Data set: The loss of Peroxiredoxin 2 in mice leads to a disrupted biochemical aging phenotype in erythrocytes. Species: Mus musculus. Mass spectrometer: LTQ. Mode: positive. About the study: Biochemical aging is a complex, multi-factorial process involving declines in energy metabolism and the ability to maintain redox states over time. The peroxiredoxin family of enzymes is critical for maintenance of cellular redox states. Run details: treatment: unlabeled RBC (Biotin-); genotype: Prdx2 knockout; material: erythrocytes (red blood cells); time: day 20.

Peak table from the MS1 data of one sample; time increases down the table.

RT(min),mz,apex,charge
2.80,189.1,1.5e4,-
2.80,459.0,1.6e4,1
2.80,413.1,1.2e4,-
2.81,252.1,5.0e4,1
2.81,257.1,3.7e4,1
2.81,270.1,1.7e4,-
2.81,410.0,1.4e4,-
2.81,142.2,8.4e3,-
2.81,407.4,8.3e3,-
2.82,149.1,4.6e4,-
2.82,560.2,2.6e4,1
2.82,340.2,2.2e4,1
2.82,318.2,1.2e4,-
2.82,414.1,1.2e4,-
2.82,341.1,8.9e3,-
2.83,121.2,3.2e4,-
2.83,170.1,2.4e4,-
2.83,339.2,1.0e4,-
2.83,236.1,9.7e3,-
2.83,500.0,1.8e4,1
2.83,805.5,8.5e3,-
2.85,411.9,5.4e4,-
2.85,458.8,1.4e4,-
2.85,393.4,1.3e4,-
2.85,402.3,2.9e4,1
2.85,232.1,1.3e4,-
2.86,401.5,1.3e4,-
2.87,176.1,2.1e4,-
2.87,221.0,9.7e3,-
2.88,212.1,2.5e4,-
2.88,162.1,2.1e4,-
2.88,211.0,2.0e4,-
2.89,128.2,1.2e4,-
2.89,274.1,8.9e3,-
2.91,122.2,9.7e3,-
2.91,667.5,8.3e3,-
2.91,408.4,8.3e3,-
2.91,417.3,2.8e4,-
2.91,208.1,1.7e4,-
2.91,297.1,1.1e4,-
2.91,720.2,1.0e4,1
2.92,410.4,2.2e4,-
2.92,364.2,1.3e4,-
2.92,332.1,1.3e4,-
2.92,283.1,1.1e4,-
2.93,364.9,6.2e4,-
2.93,347.2,3.1e4,1
2.93,224.0,2.6e4,-
2.93,348.1,2.1e4,1
2.93,415.3,1.2e4,-
2.93,381.7,1.1e4,-
2.93,425.9,1.1e4,-
2.94,329.3,1.3e4,-
2.94,377.8,1.0e4,-
2.95,637.6,5.9e4,-
2.95,487.9,4.4e4,-
2.95,268.1,4.0e4,-
2.95,266.1,2.7e4,-
2.95,305.9,2.2e4,-
2.95,376.9,2.0e4,-
2.95,372.2,1.4e4,-
2.95,640.8,1.2e4,-
2.95,461.8,1.2e4,-
2.95,393.1,8.5e3,-
2.96,374.8,2.4e4,-
2.96,637.0,2.1e4,-
2.96,354.1,1.6e4,-
2.96,318.2,1.5e4,-
2.96,427.8,1.4e4,-
2.96,144.2,1.4e4,-
2.96,436.0,1.1e4,-
2.96,351.9,1.1e4,-
2.96,355.1,8.7e3,-
2.96,387.4,8.3e3,-
2.96,305.3,1.5e4,-
2.96,379.2,1.4e4,-
2.96,154.2,1.3e4,-
2.96,426.1,1.2e4,-
2.96,587.9,9.2e3,-
2.96,390.0,9.2e3,-
2.97,291.1,8.3e3,-
2.98,216.1,3.9e4,-
2.98,232.1,3.0e4,-
2.98,143.1,2.4e4,-
2.99,142.1,5.4e4,-
2.99,213.0,2.8e4,-
2.99,160.2,1.9e4,-
2.99,258.0,9.5e3,-
3.00,446.2,2.0e4,1
3.00,441.1,1.1e4,1
3.00,259.1,9.6e3,-
3.00,326.4,9.0e3,-
3.01,191.1,1.7e4,-
3.01,515.2,1.3e4,-
3.01,280.1,1.8e4,-
3.02,133.1,2.0e4,-
3.02,139.1,1.9e4,-
3.03,162.1,1.9e4,-
3.03,360.2,8.5e3,-
3.04,190.1,2.1e4,-
3.04,233.2,1.6e4,-
3.04,138.2,1.6e4,-
3.04,122.2,1.1e4,-
3.05,121.1,3.3e4,-
3.05,137.2,1.4e4,-
3.05,113.2,1.2e4,-
3.06,418.4,1.7e4,-
3.06,348.1,1.3e4,-
3.06,272.1,1.1e4,-
3.07,148.3,2.7e4,-
3.08,392.1,9.6e3,-
3.09,183.1,2.5e4,-
3.09,409.2,1.4e4,-
3.10,416.0,1.8e4,-
3.10,303.1,9.5e3,-
3.10,295.2,9.5e3,-
3.11,321.1,1.2e4,-
3.11,416.3,1.1e4,-
3.11,411.5,4.1e4,-
3.11,215.0,2.7e4,-
3.11,329.9,2.6e4,-
3.11,515.1,2.5e4,1
3.11,104.2,2.1e4,-
3.11,242.1,1.8e4,-
3.11,101.2,1.5e4,-
3.12,323.3,1.7e4,-
3.12,340.1,1.2e4,1
3.12,296.0,8.8e3,-
3.12,349.2,8.3e3,-
3.13,490.3,1.7e4,1
3.13,226.2,1.2e4,-
3.14,210.0,5.0e4,-
3.14,227.0,3.6e4,-
3.14,412.6,1.2e4,-
3.14,193.1,1.4e4,-
3.16,632.5,1.5e4,-
3.17,325.2,5.0e4,-
3.17,277.0,3.2e4,-
3.17,255.1,3.1e4,-
3.17,262.1,2.5e4,-
3.17,327.1,2.4e4,-
3.17,248.1,2.3e4,-
3.17,627.1,2.2e4,-
3.17,462.0,1.5e4,1
3.18,470.5,2.1e4,1
3.18,346.0,2.0e4,-
3.18,319.0,1.7e4,-
3.18,627.7,1.7e4,-
3.18,332.7,1.5e4,-
3.18,321.1,1.2e4,-
3.18,517.1,9.5e3,-
3.18,349.0,9.5e3,-
3.18,347.1,8.5e3,-
3.18,633.2,1.4e4,1
3.18,304.1,1.3e4,-
3.18,353.1,1.2e4,-
3.18,275.2,1.1e4,-
3.18,628.7,1.1e4,-
3.18,470.9,1.1e4,1
3.18,344.1,8.5e3,-
3.18,407.9,8.4e3,-
3.21,411.8,1.9e4,-
3.21,172.2,5.4e4,-
3.21,606.4,2.9e4,1
3.21,246.0,1.5e4,-
3.21,453.9,1.3e4,-
3.22,189.1,2.4e4,-
3.22,607.0,1.1e4,-
3.22,320.1,9.6e3,-
3.23,520.2,5.5e4,1
3.23,243.0,1.5e4,-
3.23,412.8,1.2e4,-
3.23,226.1,2.0e4,-
3.24,394.4,6.5e4,-
3.24,410.5,2.4e4,-
3.24,534.2,2.0e4,1
3.24,162.1,1.9e4,-
3.24,703.4,1.6e4,1
3.24,352.3,9.3e3,-
3.25,441.3,1.6e4,-
3.25,462.0,1.4e4,1
3.25,464.2,1.1e4,-
3.25,676.3,5.0e4,-
3.26,361.1,5.6e4,1
3.26,383.3,1.6e4,-
3.26,296.2,1.4e4,-
3.26,297.1,1.1e4,-
3.26,295.1,9.7e3,-
3.26,349.2,9.7e3,-
3.26,117.2,9.1e3,-
3.27,517.0,1.5e4,1
3.28,119.1,1.7e4,-
3.28,312.3,1.0e4,-
3.28,254.0,9.1e3,-
3.28,411.8,4.3e4,-
3.29,207.0,2.5e4,-
3.30,121.1,2.7e4,-
3.30,272.1,1.7e4,-
3.31,560.3,9.7e3,1
3.33,564.2,5.8e4,1
